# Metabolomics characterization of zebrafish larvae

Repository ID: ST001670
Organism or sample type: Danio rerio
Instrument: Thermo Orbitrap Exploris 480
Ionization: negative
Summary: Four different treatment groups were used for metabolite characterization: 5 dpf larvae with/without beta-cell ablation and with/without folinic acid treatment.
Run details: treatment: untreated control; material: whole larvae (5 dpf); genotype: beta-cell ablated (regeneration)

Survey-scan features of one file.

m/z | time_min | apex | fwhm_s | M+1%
359.092 | 2.86 | 4.3e5 | 4 | 16
267.056 | 2.86 | 3.6e5 | 3 | -
282.081 | 2.86 | 2.3e5 | 4 | -
342.141 | 2.86 | 2.3e5 | 4 | -
157.051 | 2.86 | 1.7e5 | 7 | -
358.670 | 2.86 | 1.7e5 | 4 | 52
529.285 | 2.86 | 1.4e5 | 3 | -
245.103 | 2.86 | 1.0e5 | 5 | -
196.141 | 2.86 | 9.3e4 | 3 | -
276.074 | 2.87 | 5.4e5 | 3 | -
113.024 | 2.87 | 3.6e5 | 12 | -
206.082 | 2.87 | 3.5e5 | 3 | -
529.786 | 2.87 | 3.2e5 | 5 | -
301.636 | 2.87 | 3.0e5 | 3 | -
75.009 | 2.87 | 2.3e5 | 7 | -
202.108 | 2.87 | 2.1e5 | 3 | -
103.004 | 2.87 | 1.8e5 | 13 | -
319.176 | 2.87 | 1.7e5 | 4 | -
230.013 | 2.87 | 1.5e5 | 3 | -
192.067 | 2.87 | 1.4e5 | 6 | -
345.165 | 2.87 | 1.3e5 | 4 | -
310.133 | 2.87 | 9.3e4 | 5 | -
252.092 | 2.87 | 8.5e4 | 5 | -
239.093 | 2.87 | 7.4e4 | 9 | -
535.197 | 2.87 | 7.0e4 | 9 | -
329.143 | 2.87 | 6.9e4 | 3 | -
377.218 | 2.87 | 5.4e4 | 6 | -
85.030 | 2.88 | 6.1e5 | 7 | -
188.083 | 2.88 | 5.5e5 | 3 | -
284.944 | 2.88 | 5.4e5 | 5 | -
282.946 | 2.88 | 4.9e5 | 5 | -
514.284 | 2.88 | 4.6e5 | 4 | 27
493.245 | 2.88 | 4.3e5 | 3 | 34
308.117 | 2.88 | 4.1e5 | 4 | -
760.513 | 2.88 | 3.6e5 | 18 | 55
163.025 | 2.88 | 3.1e5 | 3 | -
571.289 | 2.88 | 3.0e5 | 3 | 28
211.098 | 2.88 | 2.9e5 | 5 | -
266.016 | 2.88 | 2.4e5 | 35 | -
160.025 | 2.88 | 2.3e5 | 3 | -
177.040 | 2.88 | 2.2e5 | 2 | -
261.134 | 2.88 | 2.0e5 | 7 | -
595.289 | 2.88 | 1.9e5 | 3 | -
171.066 | 2.88 | 1.8e5 | 5 | -
307.031 | 2.88 | 1.6e5 | 3 | -
535.316 | 2.88 | 1.6e5 | 3 | -
276.629 | 2.88 | 1.6e5 | 3 | -
578.346 | 2.88 | 1.5e5 | 3 | -
299.621 | 2.88 | 1.5e5 | 3 | -
375.142 | 2.88 | 1.4e5 | 3 | -
257.049 | 2.88 | 1.4e5 | 16 | -
554.289 | 2.88 | 1.4e5 | 3 | -
327.233 | 2.88 | 1.2e5 | 4 | -
554.346 | 2.88 | 1.2e5 | 3 | -
403.197 | 2.88 | 1.2e5 | 3 | -
595.385 | 2.88 | 1.1e5 | 5 | -
403.140 | 2.88 | 1.1e5 | 3 | -
162.023 | 2.88 | 1.1e5 | 8 | -
593.369 | 2.88 | 9.0e4 | 7 | -
333.174 | 2.88 | 9.0e4 | 3 | -
290.644 | 2.88 | 8.1e4 | 4 | -
594.341 | 2.88 | 7.5e4 | 3 | -
137.024 | 2.88 | 7.3e4 | 14 | -
279.233 | 2.88 | 6.9e4 | 5 | -
177.063 | 2.88 | 6.5e4 | 3 | -
561.331 | 2.89 | 6.2e5 | 4 | 31
537.331 | 2.89 | 5.0e5 | 4 | 25
266.103 | 2.89 | 4.9e5 | 4 | -
599.320 | 2.89 | 4.8e5 | 3 | 62
643.289 | 2.89 | 4.8e5 | 3 | 34
461.114 | 2.89 | 3.8e5 | 5 | 23
586.314 | 2.89 | 3.6e5 | 4 | 44
356.098 | 2.89 | 3.6e5 | 4 | -
564.329 | 2.89 | 2.9e5 | 3 | -
489.180 | 2.89 | 2.5e5 | 4 | 32
446.139 | 2.89 | 2.5e5 | 3 | -
563.347 | 2.89 | 2.4e5 | 5 | -
459.141 | 2.89 | 2.4e5 | 3 | -
540.331 | 2.89 | 2.4e5 | 4 | 33
611.379 | 2.89 | 2.3e5 | 5 | 35
475.164 | 2.89 | 2.2e5 | 4 | -
597.304 | 2.89 | 2.2e5 | 3 | 28
522.284 | 2.89 | 2.1e5 | 4 | -
607.349 | 2.89 | 2.0e5 | 5 | 47
632.347 | 2.89 | 1.8e5 | 4 | -
306.055 | 2.89 | 1.8e5 | 3 | -
591.318 | 2.89 | 1.8e5 | 4 | 42
459.098 | 2.89 | 1.8e5 | 4 | -
93.021 | 2.89 | 1.6e5 | 9 | -
605.333 | 2.89 | 1.6e5 | 9 | -
487.082 | 2.89 | 1.5e5 | 3 | -
344.156 | 2.89 | 1.5e5 | 3 | -
407.218 | 2.89 | 1.4e5 | 5 | -
283.636 | 2.89 | 1.3e5 | 3 | -
526.257 | 2.89 | 1.3e5 | 3 | -
180.034 | 2.89 | 1.3e5 | 3 | -
566.346 | 2.89 | 1.2e5 | 4 | -
348.157 | 2.89 | 1.2e5 | 4 | -
741.902 | 2.89 | 1.2e5 | 3 | 87
206.046 | 2.89 | 1.2e5 | 3 | -
452.278 | 2.89 | 1.1e5 | 3 | -
277.122 | 2.89 | 1.1e5 | 3 | -
602.302 | 2.89 | 1.1e5 | 3 | -
443.092 | 2.89 | 1.1e5 | 3 | -
432.678 | 2.89 | 1.0e5 | 4 | -
215.050 | 2.89 | 9.5e4 | 3 | -
467.733 | 2.89 | 9.4e4 | 7 | -
480.273 | 2.89 | 9.0e4 | 3 | -
313.120 | 2.89 | 8.8e4 | 5 | -
441.213 | 2.89 | 8.7e4 | 4 | -
509.300 | 2.89 | 8.1e4 | 3 | -
580.361 | 2.89 | 7.4e4 | 4 | -
538.314 | 2.89 | 7.2e4 | 3 | -
210.044 | 2.89 | 6.0e4 | 10 | -
389.182 | 2.89 | 5.7e4 | 5 | -
417.155 | 2.89 | 5.6e4 | 5 | -
95.025 | 2.90 | 3.4e5 | 93 | -
352.155 | 2.90 | 1.9e5 | 4 | 38
481.246 | 2.92 | 5.4e5 | 7 | 46
480.239 | 2.92 | 3.0e5 | 5 | 55
468.238 | 2.92 | 1.2e5 | 5 | 50
474.239 | 2.92 | 5.8e4 | 5 | -
806.497 | 2.92 | 5.6e4 | 8 | -
372.130 | 2.93 | 5.4e5 | 9 | 19
386.146 | 2.93 | 2.8e5 | 9 | 23
87.009 | 2.93 | 2.2e5 | 5 | -
467.231 | 2.93 | 1.9e5 | 7 | -
160.893 | 2.93 | 6.1e4 | 20 | -
720.897 | 2.94 | 1.1e5 | 6 | 65
888.564 | 2.94 | 9.1e4 | 25 | -
124.002 | 2.95 | 1.5e5 | 45 | -
109.986 | 2.95 | 1.3e5 | 36 | -
159.103 | 2.95 | 1.3e5 | 20 | -
343.206 | 2.96 | 2.8e5 | 5 | 19
96.970 | 2.96 | 2.7e5 | 23 | -
362.101 | 2.96 | 2.5e5 | 12 | 19
745.522 | 2.96 | 2.1e5 | 20 | -
134.061 | 2.96 | 2.0e5 | 14 | -
197.032 | 2.96 | 1.3e5 | 46 | -
246.038 | 2.96 | 1.1e5 | 12 | -
214.028 | 2.96 | 8.2e4 | 10 | -
184.036 | 2.96 | 7.1e4 | 11 | -
357.109 | 2.96 | 5.5e4 | 8 | -
98.396 | 2.96 | 5.4e4 | 3 | -
278.090 | 2.97 | 2.4e5 | 19 | -
172.098 | 2.97 | 2.2e5 | 19 | -
280.086 | 2.97 | 9.1e4 | 35 | -
230.071 | 2.97 | 7.2e4 | 8 | -
302.034 | 2.97 | 6.5e4 | 12 | -
127.001 | 2.98 | 1.4e5 | 34 | -
181.122 | 2.98 | 1.3e5 | 12 | -
79.030 | 3.00 | 3.3e5 | 4 | -
200.129 | 3.00 | 1.5e5 | 14 | -
288.929 | 3.00 | 8.9e4 | 19 | -
321.046 | 3.01 | 7.3e4 | 15 | -
119.017 | 3.01 | 5.6e4 | 60 | -
93.009 | 3.02 | 5.7e5 | 3 | -
117.056 | 3.02 | 4.9e5 | 5 | -
744.519 | 3.02 | 4.0e5 | 16 | -
203.092 | 3.02 | 5.6e4 | 14 | -
85.030 | 3.03 | 5.1e5 | 19 | 6
215.020 | 3.03 | 4.5e5 | 89 | -
837.545 | 3.03 | 3.8e5 | 32 | -
861.549 | 3.03 | 3.5e5 | 18 | -
87.045 | 3.03 | 2.6e5 | 14 | -
389.055 | 3.03 | 2.4e5 | 36 | -
224.060 | 3.03 | 2.2e5 | 19 | -
848.544 | 3.03 | 1.7e5 | 17 | 51
172.958 | 3.03 | 1.6e5 | 6 | -
786.529 | 3.03 | 1.5e5 | 17 | 58
194.906 | 3.03 | 1.2e5 | 20 | -
117.929 | 3.03 | 1.1e5 | 34 | -
158.082 | 3.03 | 9.4e4 | 20 | -
144.923 | 3.03 | 9.0e4 | 32 | -
173.009 | 3.03 | 8.5e4 | 30 | -
270.008 | 3.03 | 8.1e4 | 14 | -
673.481 | 3.03 | 6.7e4 | 14 | 55
178.061 | 3.03 | 6.3e4 | 6 | -
202.091 | 3.03 | 6.0e4 | 6 | -
232.925 | 3.03 | 5.5e4 | 7 | -
174.947 | 3.03 | 5.5e4 | 25 | -
286.003 | 3.04 | 1.4e5 | 23 | -
100.934 | 3.04 | 1.3e5 | 32 | -
159.066 | 3.04 | 6.1e4 | 17 | -
277.156 | 3.08 | 2.6e5 | 6 | 18
117.056 | 3.09 | 6.2e5 | 4 | -
284.934 | 3.09 | 1.0e5 | 29 | -
371.044 | 3.09 | 8.0e4 | 27 | -
294.046 | 3.09 | 6.2e4 | 18 | -
85.004 | 3.10 | 6.3e5 | 14 | -
87.009 | 3.10 | 6.1e5 | 27 | -
165.023 | 3.10 | 9.8e4 | 35 | -
229.029 | 3.10 | 6.5e4 | 18 | -
339.088 | 3.10 | 5.9e4 | 28 | -
93.009 | 3.11 | 6.2e5 | 6 | -
141.020 | 3.11 | 3.8e5 | 13 | -
248.005 | 3.11 | 1.1e5 | 29 | -
202.091 | 3.11 | 6.2e4 | 7 | -
94.981 | 3.12 | 2.9e5 | 4 | -
122.073 | 3.15 | 5.7e4 | 34 | -
302.945 | 3.16 | 7.1e4 | 25 | -
862.558 | 3.18 | 2.9e5 | 27 | -
119.035 | 3.18 | 1.6e5 | 39 | -
164.035 | 3.18 | 1.3e5 | 25 | -
838.554 | 3.18 | 1.3e5 | 34 | -
305.052 | 3.18 | 8.6e4 | 25 | -
93.009 | 3.19 | 5.7e5 | 5 | -
308.062 | 3.19 | 1.2e5 | 25 | -
335.099 | 3.19 | 9.1e4 | 22 | -
730.467 | 3.19 | 7.6e4 | 14 | 53
202.091 | 3.23 | 6.4e4 | 6 | -
202.066 | 3.24 | 6.6e4 | 10 | -
325.311 | 3.24 | 6.2e4 | 14 | -
170.997 | 3.25 | 5.2e5 | 17 | -
97.030 | 3.25 | 2.4e5 | 6 | -
117.046 | 3.25 | 1.9e5 | 69 | -
280.997 | 3.25 | 1.8e5 | 17 | -
313.024 | 3.25 | 1.1e5 | 16 | -
315.003 | 3.25 | 5.6e4 | 12 | -
190.055 | 3.27 | 2.2e5 | 48 | -
299.008 | 3.28 | 5.3e5 | 17 | -
331.035 | 3.28 | 2.7e5 | 16 | -
106.041 | 3.28 | 1.9e5 | 17 | -
421.081 | 3.28 | 1.0e5 | 32 | -
179.038 | 3.28 | 8.2e4 | 44 | -
126.965 | 3.31 | 3.7e5 | 8 | -
829.608 | 3.31 | 1.2e5 | 34 | -
320.956 | 3.31 | 1.2e5 | 27 | -
403.070 | 3.31 | 6.6e4 | 31 | -
132.046 | 3.32 | 2.0e5 | 7 | -
775.550 | 3.32 | 1.7e5 | 27 | 46
106.041 | 3.33 | 2.2e5 | 17 | -
321.083 | 3.34 | 8.5e4 | 28 | -
280.031 | 3.35 | 2.2e5 | 30 | -
863.564 | 3.35 | 2.0e5 | 30 | -
298.042 | 3.35 | 1.4e5 | 30 | -
160.935 | 3.35 | 8.6e4 | 39 | -
830.611 | 3.35 | 6.5e4 | 32 | -
371.026 | 3.35 | 6.1e4 | 32 | -
150.020 | 3.35 | 6.0e4 | 16 | -
85.030 | 3.36 | 5.0e5 | 16 | -
228.945 | 3.36 | 8.9e4 | 20 | -
202.091 | 3.37 | 6.3e4 | 12 | -
199.025 | 3.38 | 2.3e5 | 44 | -
832.607 | 3.38 | 8.3e4 | 23 | -
395.047 | 3.38 | 7.6e4 | 14 | -
173.082 | 3.38 | 7.2e4 | 31 | -
192.023 | 3.38 | 5.6e4 | 33 | -
174.982 | 3.40 | 7.6e4 | 59 | -
137.044 | 3.40 | 7.6e4 | 19 | -
132.047 | 3.41 | 2.4e5 | 13 | -
352.013 | 3.41 | 9.6e4 | 12 | 26
137.986 | 3.42 | 6.9e4 | 46 | -
88.004 | 3.43 | 3.5e5 | 22 | -
612.330 | 3.43 | 2.6e5 | 12 | 34
79.030 | 3.44 | 4.0e5 | 10 | 6
348.076 | 3.44 | 5.6e4 | 23 | -
99.009 | 3.45 | 4.7e5 | 19 | -
609.331 | 3.45 | 3.8e5 | 16 | 37
311.296 | 3.45 | 2.2e5 | 18 | 25
626.346 | 3.45 | 1.2e5 | 18 | -
774.492 | 3.45 | 8.0e4 | 9 | 50
662.440 | 3.45 | 5.8e4 | 14 | 40
218.039 | 3.46 | 1.5e5 | 39 | -
105.038 | 3.48 | 7.3e4 | 34 | -
92.928 | 3.49 | 1.7e5 | 3 | -
566.346 | 3.49 | 1.5e5 | 12 | -
438.104 | 3.49 | 7.0e4 | 17 | -
102.957 | 3.49 | 6.6e4 | 8 | -
113.024 | 3.50 | 3.0e5 | 46 | -
470.130 | 3.51 | 7.8e4 | 18 | -
116.929 | 3.52 | 6.0e5 | 9 | -
79.030 | 3.52 | 4.2e5 | 5 | -
163.040 | 3.52 | 5.5e4 | 34 | -
130.957 | 3.53 | 3.4e5 | 35 | -
117.019 | 3.53 | 1.4e5 | 35 | -
250.996 | 3.53 | 5.9e4 | 32 | -
92.928 | 3.54 | 5.2e5 | 4 | -
141.019 | 3.54 | 4.4e5 | 47 | -
293.055 | 3.54 | 2.3e5 | 19 | -
214.028 | 3.54 | 1.1e5 | 12 | -
196.029 | 3.54 | 8.2e4 | 13 | -
567.349 | 3.54 | 5.5e4 | 6 | -
563.347 | 3.56 | 3.1e5 | 20 | -
97.030 | 3.56 | 2.9e5 | 15 | -
252.105 | 3.56 | 6.0e4 | 7 | -
135.895 | 3.57 | 3.7e5 | 35 | 7
221.030 | 3.58 | 2.3e5 | 13 | -
580.362 | 3.58 | 1.4e5 | 17 | 33
132.954 | 3.58 | 1.3e5 | 37 | -
864.570 | 3.58 | 9.2e4 | 10 | -
187.013 | 3.58 | 6.3e4 | 40 | -
371.105 | 3.58 | 5.4e4 | 10 | -
788.545 | 3.59 | 4.9e5 | 23 | 47
85.030 | 3.59 | 4.8e5 | 22 | -
220.986 | 3.59 | 4.4e5 | 31 | 8
258.055 | 3.59 | 4.2e5 | 13 | 17
129.019 | 3.59 | 3.2e5 | 37 | -
269.007 | 3.59 | 3.2e5 | 29 | -
215.129 | 3.59 | 3.0e5 | 21 | -
364.098 | 3.59 | 2.5e5 | 18 | 22
166.018 | 3.59 | 2.5e5 | 29 | -
201.004 | 3.59 | 2.5e5 | 42 | -
378.077 | 3.59 | 2.1e5 | 28 | 24
218.970 | 3.59 | 1.8e5 | 16 | -
822.578 | 3.59 | 1.7e5 | 25 | -
268.023 | 3.59 | 1.2e5 | 33 | -
332.059 | 3.59 | 1.1e5 | 17 | -
175.001 | 3.59 | 1.1e5 | 33 | -
564.351 | 3.59 | 8.9e4 | 21 | -
315.075 | 3.59 | 8.0e4 | 16 | -
108.902 | 3.59 | 6.5e4 | 10 | -
204.052 | 3.59 | 6.2e4 | 16 | -
514.307 | 3.59 | 5.8e4 | 8 | -
178.087 | 3.59 | 5.6e4 | 17 | -
195.044 | 3.59 | 5.5e4 | 9 | -
145.014 | 3.60 | 1.2e5 | 33 | -
236.981 | 3.60 | 9.6e4 | 31 | -
862.504 | 3.60 | 9.4e4 | 16 | 48
167.837 | 3.60 | 9.2e4 | 18 | -
169.834 | 3.61 | 1.2e5 | 19 | -
116.929 | 3.63 | 4.9e5 | 4 | -
79.030 | 3.63 | 4.2e5 | 6 | -
132.946 | 3.63 | 1.1e5 | 8 | -
96.922 | 3.63 | 8.2e4 | 27 | -
576.286 | 3.65 | 1.6e5 | 16 | -
132.900 | 3.65 | 1.5e5 | 36 | -
92.928 | 3.66 | 5.8e5 | 16 | -
558.313 | 3.66 | 4.0e5 | 11 | 33
94.925 | 3.66 | 3.9e5 | 24 | -
372.304 | 3.66 | 3.0e5 | 17 | 27
860.500 | 3.66 | 2.1e5 | 15 | 53
137.892 | 3.66 | 1.4e5 | 39 | -
824.578 | 3.66 | 7.9e4 | 24 | -
462.299 | 3.66 | 6.5e4 | 8 | -
295.052 | 3.67 | 9.1e4 | 19 | -
823.581 | 3.67 | 8.5e4 | 24 | -
782.477 | 3.67 | 6.8e4 | 13 | 57
582.334 | 3.67 | 6.1e4 | 7 | -
118.016 | 3.67 | 5.5e4 | 11 | -
591.378 | 3.69 | 7.2e4 | 21 | -
464.315 | 3.70 | 1.8e5 | 10 | 28
220.070 | 3.70 | 6.9e4 | 27 | -
450.299 | 3.70 | 5.7e4 | 11 | -
121.016 | 3.70 | 5.6e4 | 22 | -
182.862 | 3.70 | 5.5e4 | 25 | -
584.349 | 3.71 | 5.0e5 | 10 | 31
208.935 | 3.71 | 2.2e5 | 18 | -
194.906 | 3.71 | 1.7e5 | 14 | -
363.105 | 3.71 | 1.3e5 | 18 | -
95.014 | 3.71 | 9.1e4 | 49 | -
526.293 | 3.71 | 6.9e4 | 16 | -
174.861 | 3.71 | 6.8e4 | 25 | -
221.081 | 3.73 | 1.6e5 | 27 | -
377.084 | 3.73 | 1.3e5 | 28 | -
328.045 | 3.73 | 9.5e4 | 25 | -
565.362 | 3.75 | 2.8e5 | 8 | -
185.004 | 3.75 | 1.6e5 | 31 | -
568.362 | 3.75 | 8.2e4 | 9 | -
279.004 | 3.75 | 5.7e4 | 29 | -
211.061 | 3.76 | 5.7e5 | 62 | 13
524.278 | 3.76 | 5.1e5 | 20 | 33
554.302 | 3.76 | 5.1e5 | 17 | 25
544.318 | 3.76 | 4.3e5 | 7 | 27
183.007 | 3.76 | 3.9e5 | 26 | -
158.939 | 3.76 | 2.2e5 | 14 | -
358.017 | 3.76 | 2.0e5 | 15 | -
234.063 | 3.76 | 1.3e5 | 28 | -
277.060 | 3.76 | 1.2e5 | 26 | -
210.932 | 3.76 | 9.5e4 | 15 | -
555.349 | 3.76 | 9.0e4 | 10 | -
217.028 | 3.76 | 8.8e4 | 27 | -
582.377 | 3.76 | 7.7e4 | 11 | 38
70.946 | 3.77 | 1.6e5 | 12 | -
612.380 | 3.77 | 1.2e5 | 10 | 38
534.305 | 3.77 | 1.2e5 | 10 | -
838.511 | 3.77 | 7.0e4 | 9 | -
233.030 | 3.78 | 3.9e5 | 37 | 13
542.302 | 3.78 | 6.0e4 | 12 | -
80.975 | 3.79 | 2.8e5 | 14 | -
173.004 | 3.79 | 2.6e5 | 35 | -
554.345 | 3.79 | 2.1e5 | 11 | -
243.028 | 3.79 | 1.5e5 | 20 | -
94.991 | 3.79 | 9.5e4 | 12 | -
134.865 | 3.79 | 8.5e4 | 17 | -
572.349 | 3.79 | 7.7e4 | 10 | -
241.012 | 3.79 | 5.7e4 | 21 | -
540.331 | 3.80 | 1.6e5 | 10 | 29
566.367 | 3.80 | 7.5e4 | 9 | -
241.030 | 3.82 | 2.0e5 | 31 | -
82.972 | 3.82 | 1.6e5 | 19 | -
132.868 | 3.82 | 1.1e5 | 25 | -
492.346 | 3.82 | 5.9e4 | 12 | -
72.943 | 3.83 | 1.3e5 | 17 | -
659.057 | 3.83 | 1.2e5 | 13 | -
193.979 | 3.83 | 1.1e5 | 8 | -
838.006 | 3.83 | 8.7e4 | 10 | -
87.973 | 3.83 | 7.1e4 | 12 | -
153.004 | 3.83 | 6.9e4 | 14 | -
498.990 | 3.83 | 6.2e4 | 7 | -
